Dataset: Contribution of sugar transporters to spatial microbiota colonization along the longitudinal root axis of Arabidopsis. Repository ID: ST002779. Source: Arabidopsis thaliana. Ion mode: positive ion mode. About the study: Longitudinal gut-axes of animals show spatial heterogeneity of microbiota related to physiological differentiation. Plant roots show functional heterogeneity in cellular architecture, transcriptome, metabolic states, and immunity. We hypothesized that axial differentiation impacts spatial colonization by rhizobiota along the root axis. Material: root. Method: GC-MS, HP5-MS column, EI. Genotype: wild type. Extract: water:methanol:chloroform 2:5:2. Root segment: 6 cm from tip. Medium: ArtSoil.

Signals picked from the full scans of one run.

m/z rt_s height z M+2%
281.054 560 9.1e3 1 20
282.052 560 2.7e3 - -
217.109 560 3.3e3 - -
129.038 563 1.5e4 - -
74.049 563 5.5e3 - -
61.011 563 4.1e3 - -
85.101 563 3.8e3 - -
132.060 563 3.4e3 - -
85.062 563 3.1e3 - -
109.102 563 2.3e4 - -
129.128 563 2.1e4 1 -
111.118 563 1.8e4 1 -
72.057 563 1.8e4 - -
131.050 563 9.4e3 - -
83.086 563 8.5e3 - -
67.055 563 7.4e3 - -
95.086 563 7.3e3 - -
81.070 563 6.9e3 - -
113.097 563 6.2e3 - -
71.085 563 5.3e3 - -
110.108 563 4.9e3 - -
84.093 563 4.1e3 - -
82.078 563 3.7e3 - -
96.093 563 2.7e3 - -
71.050 563 1.0e4 - -
87.045 565 4.6e3 - -
241.084 565 3.8e3 - -
207.034 566 1.2e4 - -
343.021 566 6.0e3 1 14
208.034 566 3.3e3 - -
132.084 569 1.5e4 - -
205.251 569 2.9e3 - -
306.140 569 1.6e4 1 -
189.090 569 1.5e4 - -
149.056 569 1.3e4 - -
216.089 569 1.1e4 - -
131.037 569 1.0e4 - -
117.044 569 7.9e3 - -
114.075 569 7.2e3 - -
190.090 569 6.7e3 - -
132.033 569 6.6e3 - -
100.022 569 5.9e3 - -
163.098 569 5.2e3 - -
144.051 569 4.5e3 - -
221.096 569 4.3e3 - -
103.020 569 4.2e3 - -
72.039 569 3.9e3 - -
86.043 569 3.4e3 - -
217.090 569 3.4e3 - -
61.012 569 3.3e3 - -
88.058 569 3.2e3 - -
103.056 569 2.9e3 - -
89.043 569 2.8e3 - -
146.076 569 2.7e3 - -
156.122 571 5.8e3 - -
221.086 572 3.5e3 - -
82.067 574 3.3e3 - -
141.086 575 2.3e4 1 5
82.066 577 3.1e3 - -
240.089 581 3.8e3 - -
306.152 581 1.3e4 1 14
221.086 581 6.4e3 - -
143.089 581 5.9e3 - -
234.115 581 5.1e3 1 -
307.152 581 4.2e3 - -
281.054 581 2.9e3 1 32
133.017 581 2.7e3 - -
117.074 582 1.6e4 - -
233.140 582 3.9e3 - -
116.065 582 3.8e3 - -
128.091 587 2.0e4 - -
100.059 587 1.7e4 - -
130.069 587 1.4e4 - -
202.110 587 1.4e4 - -
293.156 587 1.4e4 1 -
129.065 587 1.4e4 - -
131.045 587 1.1e4 - -
86.043 587 1.1e4 - -
203.091 587 1.0e4 - -
320.156 587 8.9e3 1 15
133.043 587 8.6e3 - -
132.037 587 8.4e3 - -
204.093 587 4.4e3 - -
147.176 587 4.0e3 1 -
230.105 587 3.8e3 - -
114.074 587 3.7e3 - -
72.039 587 3.4e3 - -
87.057 587 2.9e3 - -
146.097 587 2.8e3 - -
115.049 587 2.8e3 - -
159.089 587 2.8e3 - -
71.086 587 8.6e3 1 -
85.102 587 5.4e3 - -
142.105 588 4.6e3 1 -
174.097 590 3.2e3 1 -
129.072 592 4.5e3 - -
261.100 592 2.7e3 1 -
157.106 592 9.7e3 - -
155.090 592 3.9e3 - -
292.135 592 3.4e3 1 17
103.058 592 3.2e3 1 -
170.112 592 2.9e3 - -
267.002 592 2.1e4 - -
355.073 592 1.8e4 1 23
148.068 592 1.5e4 - -
149.055 592 1.3e4 - -
443.144 592 1.1e4 1 35
131.088 592 7.5e3 - -
268.002 592 5.3e3 - -
268.999 592 4.5e3 - -
339.041 592 3.2e3 1 -
207.036 593 3.5e3 - -
243.098 595 2.9e3 1 -
103.058 601 3.9e3 - -
235.101 603 9.5e3 - -
184.042 603 4.2e3 - -
293.132 603 4.0e3 - -
136.039 603 3.9e3 - -
144.065 603 2.8e3 - -
236.109 603 8.4e3 1 -
166.106 603 2.9e3 - -
94.067 603 2.8e3 - -
373.094 605 1.4e4 1 20
61.012 605 4.2e3 1 -
117.088 605 3.7e3 - -
70.029 605 3.1e3 - -
116.090 606 2.2e4 - -
117.039 606 1.2e4 - -
74.048 606 9.6e3 - -
245.069 606 9.5e3 1 11
131.037 606 6.8e3 - -
234.100 606 5.7e3 - -
100.059 606 4.8e3 - -
144.050 606 3.8e3 - -
211.003 608 3.1e3 1 11
228.068 609 1.2e4 - -
217.109 609 4.2e3 - -
110.022 609 3.8e3 1 -
184.042 609 3.6e3 - -
248.134 610 9.6e3 1 16
174.115 610 7.7e3 1 9
114.068 611 3.6e3 - -
83.025 611 3.1e3 - -
114.066 611 2.8e3 - -
257.104 618 3.6e3 - -
174.115 620 4.7e3 - -
117.073 622 4.8e3 - -
117.038 623 6.6e3 1 7
229.163 623 4.6e3 1 -
252.065 628 4.3e3 - -
142.069 632 3.5e3 - -
144.084 632 3.0e3 - -
281.053 633 3.8e3 1 -
255.088 635 7.0e3 - -
71.074 636 1.3e4 - -
72.081 636 1.1e4 - -
139.070 639 4.8e3 - -
179.063 640 2.8e3 - -
211.001 640 2.6e3 - -
419.033 646 6.3e3 - -
131.067 646 6.0e3 - -
98.060 646 5.5e3 - -
330.963 646 5.2e3 - -
205.047 646 3.2e3 - -
312.953 646 2.8e3 - -
384.982 646 1.9e4 1 22
207.033 646 1.4e4 - -
383.975 646 1.4e4 - -
265.019 646 1.3e4 1 40
248.989 646 1.3e4 - -
299.062 646 9.2e3 1 13
191.005 646 7.0e3 - -
487.075 646 6.5e3 1 37
70.066 646 6.3e3 - -
250.987 646 5.6e3 - -
285.047 646 5.6e3 - -
117.021 646 5.3e3 - -
310.970 646 4.2e3 - -
368.959 646 3.9e3 1 27
200.074 646 3.3e3 1 -
208.033 646 3.2e3 - -
296.928 646 2.8e3 - -
193.004 646 2.8e3 - -
294.941 646 3.1e3 - -
344.996 646 3.0e3 - -
134.033 648 1.0e4 - -
203.056 648 6.5e3 - -
115.004 648 5.6e3 - -
163.095 648 3.7e3 - -
207.076 648 3.7e3 - -
173.040 648 3.1e3 1 -
99.025 648 3.1e3 - -
306.148 648 2.0e4 - -
171.047 648 2.0e4 1 -
143.052 648 2.0e4 1 -
192.092 648 1.6e4 - -
150.052 648 1.2e4 - -
305.142 648 1.2e4 - -
177.049 648 1.1e4 - -
151.034 648 1.1e4 - -
